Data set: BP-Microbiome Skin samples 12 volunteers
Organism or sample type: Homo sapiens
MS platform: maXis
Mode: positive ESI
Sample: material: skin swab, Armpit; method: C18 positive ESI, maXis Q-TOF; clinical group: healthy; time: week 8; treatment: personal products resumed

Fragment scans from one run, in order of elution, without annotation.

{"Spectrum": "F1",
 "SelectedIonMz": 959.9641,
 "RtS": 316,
 "peakList": [[959.9627, 100], [927.5190, 32], [857.7702, 33], [825.9678, 28], [727.0082, 43], [597.1521, 28], [581.2340, 35], [544.9033, 28], [457.1017, 31], [455.2718, 32], [449.3488, 41], [381.2120, 31], [379.2042, 39], [375.6936, 31], [372.9629, 41], [337.1974, 34], [266.8550, 32], [181.0894, 45]]}

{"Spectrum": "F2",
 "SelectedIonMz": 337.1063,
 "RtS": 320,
 "peakList": [[337.1040, 100], [335.2182, 37], [331.2085, 34], [321.2809, 33], [319.2293, 34], [303.1339, 24], [294.9663, 28], [279.2711, 32], [248.9138, 5], [233.1606, 33], [151.0941, 41], [151.0626, 37], [133.0873, 45]]}

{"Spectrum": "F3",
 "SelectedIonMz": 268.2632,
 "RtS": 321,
 "peakList": [[268.2600, 100], [251.0953, 22], [249.1429, 49], [206.9509, 38], [176.9245, 4], [173.1374, 24], [136.0761, 45], [83.0503, 39]]}

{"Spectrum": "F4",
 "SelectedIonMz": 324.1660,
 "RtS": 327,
 "peakList": [[304.0000, 44], [291.1415, 40], [284.0353, 38], [281.1147, 36], [261.0870, 60], [248.1055, 44], [245.1896, 34], [231.1224, 38], [191.1446, 40], [187.1503, 38], [185.0951, 59], [169.0733, 44], [152.0792, 44], [151.0757, 100], [135.0670, 35], [135.0462, 41], [133.0645, 38], [107.9651, 44]]}

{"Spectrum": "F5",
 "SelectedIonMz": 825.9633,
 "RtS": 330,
 "peakList": [[825.9705, 100], [791.4803, 57], [723.3843, 43], [671.3753, 50], [588.1898, 42], [540.8370, 50], [516.9290, 52], [449.8168, 48], [405.2195, 43], [367.2458, 58], [367.2039, 45], [353.2186, 48], [337.8952, 48], [331.8493, 44], [261.9131, 47], [245.8977, 57], [198.7969, 68], [173.0198, 42]]}

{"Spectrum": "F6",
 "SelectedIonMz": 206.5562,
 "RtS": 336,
 "peakList": [[198.0187, 16], [197.0408, 18], [197.0134, 25], [195.0424, 29], [191.1283, 21], [178.9979, 28], [162.0070, 32], [149.0976, 32], [143.9960, 28], [105.0313, 100], [87.0078, 35]]}

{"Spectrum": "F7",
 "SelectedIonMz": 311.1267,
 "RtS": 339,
 "peakList": [[309.1339, 73], [295.2227, 50], [269.2311, 93], [253.1661, 62], [251.1616, 85], [207.2027, 48], [201.1611, 57], [177.1336, 75], [167.1840, 73], [164.1138, 73], [142.9381, 100]]}

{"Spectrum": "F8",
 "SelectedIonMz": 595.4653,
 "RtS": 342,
 "peakList": [[548.3478, 44], [519.3184, 48], [480.3146, 47], [419.2976, 58], [351.1745, 51], [341.7541, 59], [338.2646, 49], [322.8403, 52], [313.2685, 60], [308.8859, 47], [276.2368, 51], [276.1641, 47], [275.2363, 100], [270.9463, 58], [263.1985, 50], [203.1028, 49], [202.1322, 60], [160.1294, 53]]}

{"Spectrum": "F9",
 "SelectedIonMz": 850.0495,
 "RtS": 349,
 "peakList": [[850.0394, 43], [847.9636, 25], [808.0374, 27], [807.9926, 100], [760.3789, 33], [697.2609, 28], [676.9861, 25], [570.8432, 27], [533.2958, 28], [426.8494, 25], [357.1525, 28], [320.9107, 33], [312.2805, 25], [288.9782, 25], [275.1639, 31], [266.9300, 26], [232.9181, 33], [223.0318, 25]]}

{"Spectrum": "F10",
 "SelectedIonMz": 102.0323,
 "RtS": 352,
 "peakList": [[100.0340, 100], [99.8769, 13], [98.0261, 26], [97.0268, 82], [88.0213, 100], [79.0168, 88]]}

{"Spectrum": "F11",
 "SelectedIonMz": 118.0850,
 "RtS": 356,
 "peakList": [[118.0850, 100], [112.0137, 5], [91.1672, 12]]}

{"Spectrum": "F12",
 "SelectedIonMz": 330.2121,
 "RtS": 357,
 "peakList": [[313.1963, 30], [308.1770, 26], [297.1727, 30], [296.2208, 19], [295.2199, 29], [295.1879, 16], [294.7447, 29], [253.2103, 25], [239.2466, 25], [207.1512, 33], [173.0381, 25], [170.1996, 16], [169.1896, 20], [154.0928, 31], [150.1601, 21], [149.0595, 100], [105.0377, 30], [95.0339, 30]]}

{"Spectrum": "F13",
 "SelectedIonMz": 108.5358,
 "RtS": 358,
 "peakList": [[98.5128, 100], [97.8706, 18], [87.0152, 16], [87.0022, 31]]}

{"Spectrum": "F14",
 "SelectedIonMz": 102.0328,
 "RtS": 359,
 "peakList": [[97.0268, 48], [88.0232, 100], [79.0172, 53]]}

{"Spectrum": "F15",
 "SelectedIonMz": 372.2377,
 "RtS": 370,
 "peakList": [[353.1892, 32], [293.2861, 27], [276.2870, 37], [275.2560, 56], [270.2532, 25], [240.9532, 36], [233.9266, 39], [219.1746, 25], [193.1343, 28], [187.0269, 78], [156.9836, 40], [127.1155, 52], [109.1043, 32], [108.0706, 36], [107.0694, 100], [105.0663, 47], [89.0613, 36], [85.0974, 39]]}

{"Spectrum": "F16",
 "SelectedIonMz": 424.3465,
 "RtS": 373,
 "peakList": [[409.8029, 60], [405.1641, 38], [381.2710, 43], [367.2806, 30], [365.2567, 33], [355.1496, 36], [342.2691, 43], [333.2201, 47], [323.3164, 55], [322.3043, 100], [321.8840, 49], [311.2279, 59], [309.1308, 69], [249.1151, 65], [220.9381, 56], [133.0991, 53], [128.1509, 49], [95.0825, 66]]}

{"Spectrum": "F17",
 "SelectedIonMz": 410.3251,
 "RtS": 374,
 "peakList": [[410.3192, 100], [408.2429, 21], [395.2817, 13], [393.1667, 15], [393.1595, 13], [371.1537, 13], [352.7485, 16], [350.8916, 17], [343.2185, 16], [342.7657, 14], [331.2272, 17], [311.1823, 15], [287.1869, 20], [257.1577, 16], [244.9192, 12], [173.1560, 20], [151.0995, 26], [74.8950, 16]]}

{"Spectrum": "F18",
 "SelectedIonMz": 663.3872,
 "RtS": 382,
 "peakList": [[663.3960, 12], [660.3978, 16], [595.3903, 10], [587.1970, 12], [549.3441, 10], [511.3532, 11], [421.2779, 12], [367.1429, 13], [365.1801, 10], [365.1367, 100], [339.1714, 10], [325.2017, 12], [323.1473, 12], [302.3144, 12], [259.1248, 12], [241.1072, 13], [223.0940, 12], [135.0762, 10]]}

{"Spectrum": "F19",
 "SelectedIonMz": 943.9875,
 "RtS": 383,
 "peakList": [[943.9891, 100], [926.5768, 31], [659.2899, 27], [621.2272, 33], [615.3105, 27], [589.3668, 27], [531.2501, 27], [516.3552, 30], [487.2372, 56], [470.9501, 27], [456.8683, 28], [365.1389, 38], [357.1524, 32], [343.2242, 33], [322.2404, 34], [245.1025, 36], [182.0834, 34], [140.0680, 33]]}

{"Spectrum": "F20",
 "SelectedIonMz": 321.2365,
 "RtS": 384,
 "peakList": [[321.2406, 100], [279.7898, 4], [267.1508, 50], [158.0113, 13], [107.0685, 46]]}

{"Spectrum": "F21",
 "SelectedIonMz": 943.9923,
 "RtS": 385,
 "peakList": [[943.9845, 100], [810.0494, 40], [788.0562, 38], [769.2851, 38], [761.3770, 40], [604.0412, 38], [597.5851, 47], [558.6788, 36], [511.3041, 42], [451.1334, 39], [426.2090, 36], [385.0529, 39], [371.1606, 52], [335.1967, 47], [318.1782, 37], [290.2265, 46], [261.1642, 55], [157.1006, 40]]}

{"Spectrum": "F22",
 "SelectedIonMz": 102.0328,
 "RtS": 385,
 "peakList": [[97.0254, 100], [88.0250, 61], [84.9617, 36], [79.0179, 82]]}

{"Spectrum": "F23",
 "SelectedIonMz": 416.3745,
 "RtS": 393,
 "peakList": [[414.1194, 27], [402.1322, 26], [401.1641, 24], [399.2394, 23], [357.9042, 30], [350.9508, 22], [342.9641, 24], [339.2596, 40], [298.2823, 100], [297.2787, 72], [266.9721, 33], [254.2172, 22], [219.1008, 40], [211.0635, 34], [172.9414, 34], [167.1068, 44], [163.0738, 34], [140.0798, 25]]}

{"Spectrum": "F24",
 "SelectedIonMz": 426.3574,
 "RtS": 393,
 "peakList": [[424.3395, 58], [409.3597, 47], [409.2914, 80], [371.1686, 65], [368.2827, 40], [336.2602, 42], [325.3250, 49], [324.3298, 60], [312.8217, 67], [310.2743, 67], [309.2836, 100], [300.9128, 47], [285.1520, 60], [275.1408, 57], [269.1756, 67], [265.2178, 57], [238.9115, 45], [140.0680, 44]]}

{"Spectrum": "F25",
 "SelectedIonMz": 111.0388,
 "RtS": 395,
 "peakList": [[111.0375, 52], [100.0378, 59], [100.0097, 65], [99.0118, 100], [93.0675, 49], [91.0287, 58], [87.0095, 62]]}

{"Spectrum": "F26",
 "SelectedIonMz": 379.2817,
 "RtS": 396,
 "peakList": [[379.2836, 100], [365.7007, 50], [363.3135, 45], [336.0706, 52], [314.7971, 52], [313.2085, 26], [298.7064, 5], [250.0852, 32], [243.2666, 5], [235.2019, 40], [232.9253, 41], [213.0550, 49], [157.1204, 40]]}

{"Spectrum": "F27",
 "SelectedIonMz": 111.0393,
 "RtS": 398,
 "peakList": [[106.0118, 100], [97.0463, 89], [97.0267, 64], [91.0287, 58], [88.0212, 80], [87.0040, 86], [79.0189, 91]]}

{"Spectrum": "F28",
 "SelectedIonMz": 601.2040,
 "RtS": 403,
 "peakList": [[601.2014, 100], [583.4576, 39], [574.3203, 29], [542.2712, 34], [515.3710, 29], [512.9279, 33], [501.1156, 27], [416.2488, 33], [381.0984, 31], [365.1211, 33], [315.3195, 30], [301.9068, 28], [283.0312, 33], [281.1481, 26], [267.9930, 30], [169.2000, 35], [155.1037, 31], [133.0862, 29]]}

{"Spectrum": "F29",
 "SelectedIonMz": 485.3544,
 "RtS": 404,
 "peakList": [[483.3516, 73], [476.8405, 100], [392.7510, 84], [384.7409, 53], [358.2843, 53], [313.7578, 58], [301.2717, 57], [295.6977, 67], [283.1758, 50], [178.1192, 52], [177.1179, 57], [169.1940, 54], [133.0856, 48], [125.1286, 48], [124.0812, 50], [113.1316, 48], [102.0679, 61], [85.0992, 55]]}

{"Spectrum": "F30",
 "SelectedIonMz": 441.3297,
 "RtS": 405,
 "peakList": [[435.7834, 43], [433.8095, 56], [433.3177, 71], [432.8111, 97], [399.2475, 46], [348.7201, 43], [336.7563, 44], [276.1476, 42], [275.2465, 40], [183.1687, 40], [177.1135, 43], [168.1080, 46], [144.0747, 45], [133.0850, 76], [124.0834, 43], [105.8993, 52], [89.0594, 100], [85.1001, 59]]}

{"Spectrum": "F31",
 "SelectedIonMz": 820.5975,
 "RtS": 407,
 "peakList": [[820.5920, 100], [803.5673, 14], [676.2260, 14], [508.3102, 13], [383.1857, 17], [301.2785, 15], [267.1216, 16], [257.2505, 26], [253.1945, 13], [247.1327, 14], [219.1244, 15], [191.1501, 17], [177.1129, 30], [169.1941, 24], [134.0846, 16], [133.0862, 24], [117.0918, 14], [89.0592, 16]]}

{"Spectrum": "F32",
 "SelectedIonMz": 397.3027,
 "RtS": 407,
 "peakList": [[397.2979, 52], [395.2299, 48], [388.7874, 45], [380.2737, 49], [379.3168, 47], [371.2338, 57], [312.0663, 48], [296.1804, 100], [254.1444, 53], [210.1173, 48], [199.1235, 53], [188.0952, 47], [168.0667, 52], [144.0746, 58], [97.0992, 45], [90.0640, 48], [89.0580, 66], [85.1083, 54]]}

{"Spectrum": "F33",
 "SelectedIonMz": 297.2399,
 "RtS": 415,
 "peakList": [[297.2390, 100], [291.9462, 11], [289.7087, 6], [239.1268, 11], [237.1543, 5], [202.8734, 7], [189.0863, 8], [178.1829, 11], [177.1680, 14], [149.1000, 9], [125.0952, 7], [125.0285, 10], [83.0830, 13]]}

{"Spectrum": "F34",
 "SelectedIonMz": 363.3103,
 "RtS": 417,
 "peakList": [[319.2749, 32], [304.0627, 43], [299.7589, 49], [298.8304, 34], [282.1759, 43], [213.2294, 36], [195.1230, 100], [177.1337, 41], [177.1101, 34], [169.1924, 30], [165.0984, 52], [135.1040, 34], [133.0863, 58], [127.1446, 32], [117.0878, 43], [105.0337, 46], [96.9230, 31], [89.0599, 97]]}

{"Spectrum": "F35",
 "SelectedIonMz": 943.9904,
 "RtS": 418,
 "peakList": [[943.9893, 100], [897.6514, 26], [825.3693, 32], [794.4871, 26], [793.1877, 44], [789.9718, 32], [744.7178, 28], [743.9910, 30], [637.3895, 27], [557.7585, 27], [469.3040, 32], [427.2030, 35], [337.1760, 27], [327.1767, 29], [316.9066, 37], [310.2781, 28], [149.0175, 25], [140.0681, 30]]}

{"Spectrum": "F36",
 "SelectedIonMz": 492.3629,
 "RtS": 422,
 "peakList": [[486.3277, 56], [485.3499, 57], [484.3681, 94], [484.3045, 50], [483.8452, 67], [478.3340, 50], [457.2720, 45], [310.8628, 57], [276.1606, 100], [221.1401, 72], [217.1015, 45], [166.0907, 55], [141.1656, 68], [133.0856, 92], [117.0916, 57], [111.0731, 53], [107.0849, 46], [89.0590, 60]]}

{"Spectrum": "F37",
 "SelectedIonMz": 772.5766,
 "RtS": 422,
 "peakList": [[772.5758, 100], [431.9283, 19], [427.2108, 18], [416.1810, 31], [335.1783, 18], [331.2413, 19], [298.9470, 21], [261.0709, 19], [225.1624, 19], [216.1682, 20], [180.9103, 19], [176.1401, 22], [157.1203, 18], [135.0762, 21], [117.0920, 31], [115.0796, 27], [100.0866, 28], [99.0790, 23]]}

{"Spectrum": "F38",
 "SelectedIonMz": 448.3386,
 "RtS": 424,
 "peakList": [[440.8212, 100], [403.3329, 49], [351.7043, 95], [341.2292, 52], [340.7084, 50], [340.2065, 70], [283.1782, 48], [254.1379, 54], [232.1328, 51], [210.1215, 57], [177.1096, 58], [173.1322, 59], [146.0907, 53], [134.0891, 47], [133.0839, 54], [124.0811, 51], [85.0991, 48], [82.9869, 54]]}

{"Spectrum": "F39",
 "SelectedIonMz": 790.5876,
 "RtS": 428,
 "peakList": [[790.5868, 100], [788.0170, 11], [775.6109, 11], [603.5331, 11], [569.9743, 14], [437.8689, 12], [326.2028, 12], [315.2884, 12], [271.2565, 11], [226.9498, 19], [221.1506, 22], [183.2129, 21], [178.1173, 15], [177.1082, 25], [134.0961, 12], [133.0839, 26], [97.1012, 14], [87.0485, 11]]}

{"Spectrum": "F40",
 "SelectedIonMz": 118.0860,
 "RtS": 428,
 "peakList": [[118.0851, 100], [104.7283, 6]]}

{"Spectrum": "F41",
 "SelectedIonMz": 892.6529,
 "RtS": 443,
 "peakList": [[892.6545, 100], [719.9827, 9], [703.2629, 8], [615.4930, 8], [459.3658, 9], [310.1973, 8], [301.2198, 8], [299.7518, 9], [299.2427, 9], [245.1336, 8], [219.1255, 11], [189.1436, 8], [175.1022, 10], [161.1099, 9], [141.1635, 17], [133.0860, 8], [99.1154, 8], [89.0595, 8]]}

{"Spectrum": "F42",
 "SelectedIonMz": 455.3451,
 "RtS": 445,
 "peakList": [[449.3155, 42], [436.3603, 42], [423.3493, 52], [413.2503, 43], [353.2636, 81], [352.9349, 47], [349.7268, 47], [340.2100, 63], [306.1459, 47], [260.9521, 47], [221.1388, 58], [188.0980, 48], [177.1060, 49], [151.0188, 41], [124.0789, 53], [102.0641, 49], [91.0553, 43], [89.0600, 100]]}

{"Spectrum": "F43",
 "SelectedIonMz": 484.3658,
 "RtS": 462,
 "peakList": [[478.3323, 70], [475.8447, 61], [474.8235, 52], [442.2685, 52], [373.2282, 58], [365.3513, 54], [362.2120, 55], [266.1673, 54], [264.1830, 53], [215.1815, 63], [188.0980, 71], [178.1165, 67], [151.0359, 57], [146.0932, 64], [133.0898, 64], [127.1491, 53], [102.0682, 57], [97.1012, 100]]}

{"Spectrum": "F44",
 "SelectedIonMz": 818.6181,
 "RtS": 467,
 "peakList": [[818.6137, 100], [802.5863, 14], [801.6042, 19], [788.0900, 17], [530.3987, 18], [441.2993, 14], [437.1956, 18], [219.1274, 14], [211.2398, 14], [191.1035, 14], [177.1114, 21], [175.0971, 29], [155.1756, 15], [136.1040, 19], [133.0851, 54], [131.0785, 15], [117.0912, 17], [89.0578, 40]]}

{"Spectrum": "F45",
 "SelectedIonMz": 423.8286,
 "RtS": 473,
 "peakList": [[406.3591, 31], [405.3590, 31], [234.2182, 13], [233.1735, 27], [231.2190, 19], [231.1914, 34], [195.1215, 56], [175.1336, 20], [174.1407, 23], [173.1538, 52], [133.0832, 19], [117.0907, 81], [117.0597, 13], [115.1113, 100], [115.0723, 17], [101.0958, 20], [89.0578, 14], [81.0355, 14]]}

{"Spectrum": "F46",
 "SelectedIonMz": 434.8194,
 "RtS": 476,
 "peakList": [[426.3137, 51], [387.2167, 50], [272.1937, 52], [215.1493, 52], [215.1289, 50], [214.1611, 63], [191.0209, 56], [185.1352, 56], [175.1311, 97], [174.1643, 55], [173.1563, 83], [127.1445, 50], [117.0934, 100], [115.1121, 63], [91.0552, 56], [87.0448, 52], [82.9525, 61], [81.0283, 57]]}

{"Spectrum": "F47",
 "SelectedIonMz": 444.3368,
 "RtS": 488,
 "peakList": [[309.2320, 37], [304.1632, 29], [284.8234, 32], [233.1771, 50], [215.1816, 25], [184.8920, 26], [175.1320, 96], [173.1531, 21], [173.0121, 23], [117.0916, 100], [117.0427, 32], [116.1139, 24], [115.1112, 69], [115.0728, 38], [109.1001, 24], [99.0832, 25], [90.9776, 27], [85.0992, 22]]}

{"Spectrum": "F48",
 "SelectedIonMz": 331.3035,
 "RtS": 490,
 "peakList": [[331.3008, 77], [315.1220, 50], [313.2965, 40], [312.2912, 45], [297.2072, 34], [293.2043, 38], [288.0093, 61], [273.1563, 35], [197.7809, 49], [149.0580, 100], [139.1005, 45], [135.1156, 52], [131.0864, 46], [123.0779, 51], [116.9889, 38], [113.0724, 64], [99.0621, 46], [97.0523, 38]]}

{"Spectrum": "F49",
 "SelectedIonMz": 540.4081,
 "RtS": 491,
 "peakList": [[531.3374, 24], [407.2977, 23], [406.9903, 25], [345.2430, 25], [320.2420, 23], [319.7331, 28], [290.7216, 27], [264.1852, 28], [233.1699, 23], [216.1644, 24], [215.1638, 27], [211.1357, 29], [158.1238, 31], [157.1245, 100], [117.0886, 35], [113.0576, 22], [99.0804, 66], [81.0320, 22]]}

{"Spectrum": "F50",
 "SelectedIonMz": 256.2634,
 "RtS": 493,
 "peakList": [[251.9119, 42], [249.9029, 71], [241.3018, 50], [239.1604, 61], [236.2916, 95], [219.2155, 39], [193.9637, 90], [193.9222, 10], [193.1976, 100], [177.1124, 94], [174.8603, 63], [163.0688, 73], [121.1032, 77], [107.9651, 47], [97.1012, 63], [89.0631, 90]]}

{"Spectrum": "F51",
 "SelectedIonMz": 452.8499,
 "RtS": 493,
 "peakList": [[422.7685, 55], [407.3392, 54], [348.3229, 57], [301.2129, 50], [249.2183, 67], [245.1896, 71], [233.1731, 50], [219.2126, 62], [175.1378, 77], [173.1564, 79], [159.1352, 50], [151.9999, 54], [137.1356, 52], [119.0946, 67], [117.0908, 100], [115.1061, 74], [89.0594, 49], [87.0426, 59]]}

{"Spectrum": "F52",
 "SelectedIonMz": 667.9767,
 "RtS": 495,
 "peakList": [[665.4938, 31], [657.0054, 31], [648.9642, 32], [563.3837, 56], [505.3274, 49], [494.1138, 37], [447.2953, 32], [388.2424, 31], [360.2531, 49], [271.2179, 31], [244.1701, 64], [242.1889, 54], [215.1422, 100], [186.1211, 37], [158.1319, 32], [145.1256, 36], [137.1124, 31], [117.0917, 52]]}

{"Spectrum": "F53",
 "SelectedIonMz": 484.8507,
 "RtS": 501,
 "peakList": [[291.2192, 10], [249.2059, 10], [234.1755, 8], [233.1761, 26], [232.1998, 10], [231.1962, 19], [214.1535, 18], [185.1334, 20], [175.1327, 36], [174.1568, 10], [173.1541, 94], [118.0928, 10], [117.0908, 63], [115.1121, 100], [115.0726, 14], [101.0953, 12], [99.0805, 12], [81.0306, 16]]}

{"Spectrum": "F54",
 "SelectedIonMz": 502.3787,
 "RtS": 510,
 "peakList": [[499.3933, 22], [499.3535, 21], [395.2061, 13], [367.2725, 16], [349.2588, 23], [291.2146, 24], [234.1757, 18], [233.1761, 53], [175.1330, 45], [173.1552, 100], [158.1263, 15], [137.1170, 14], [119.0035, 13], [118.0950, 45], [117.0916, 81], [116.1132, 15], [115.1114, 32], [115.0751, 30]]}

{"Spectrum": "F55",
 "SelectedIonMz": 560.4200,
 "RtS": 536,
 "peakList": [[558.4393, 14], [557.4352, 18], [425.3034, 7], [407.3047, 7], [292.2243, 10], [291.2170, 11], [234.1800, 7], [233.1756, 28], [231.1928, 7], [176.1375, 8], [175.1319, 56], [174.1564, 11], [173.1533, 55], [159.1438, 7], [118.0943, 9], [117.0917, 100], [115.1115, 62], [101.0959, 10]]}

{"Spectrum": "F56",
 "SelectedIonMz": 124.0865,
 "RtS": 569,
 "peakList": [[124.0884, 100], [82.9453, 19]]}

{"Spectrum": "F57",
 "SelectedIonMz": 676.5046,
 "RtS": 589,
 "peakList": [[599.4431, 27], [405.3640, 20], [327.8602, 20], [322.7225, 20], [284.7999, 20], [265.1954, 23], [242.2014, 21], [233.1741, 24], [184.8928, 26], [175.1335, 65], [174.1583, 21], [173.1803, 28], [173.1552, 71], [159.1404, 20], [117.0905, 72], [115.1107, 100], [101.0942, 23], [99.0759, 22]]}

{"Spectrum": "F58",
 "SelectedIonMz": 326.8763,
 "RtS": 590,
 "peakList": [[303.8236, 40], [284.9039, 25], [281.0383, 26], [276.2203, 4], [262.9052, 38], [232.9030, 24], [190.9030, 40], [189.9073, 4], [161.1327, 50], [158.9631, 90], [134.9978, 40], [132.9843, 44], [125.1353, 53], [120.9830, 47], [116.9717, 54], [90.9785, 100]]}

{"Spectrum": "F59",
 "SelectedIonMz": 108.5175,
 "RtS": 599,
 "peakList": [[107.0171, 56], [106.1449, 15], [105.0163, 47], [100.8727, 11], [99.8610, 17], [99.0132, 63], [98.0299, 34], [98.0137, 100], [97.9237, 14], [97.0365, 30], [97.0093, 32], [96.0092, 68], [90.9471, 80], [89.0012, 26], [88.0026, 26], [87.0034, 94], [82.9888, 30], [79.0172, 29]]}

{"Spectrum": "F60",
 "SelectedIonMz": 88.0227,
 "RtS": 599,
 "peakList": [[88.0218, 100], [74.9397, 89]]}
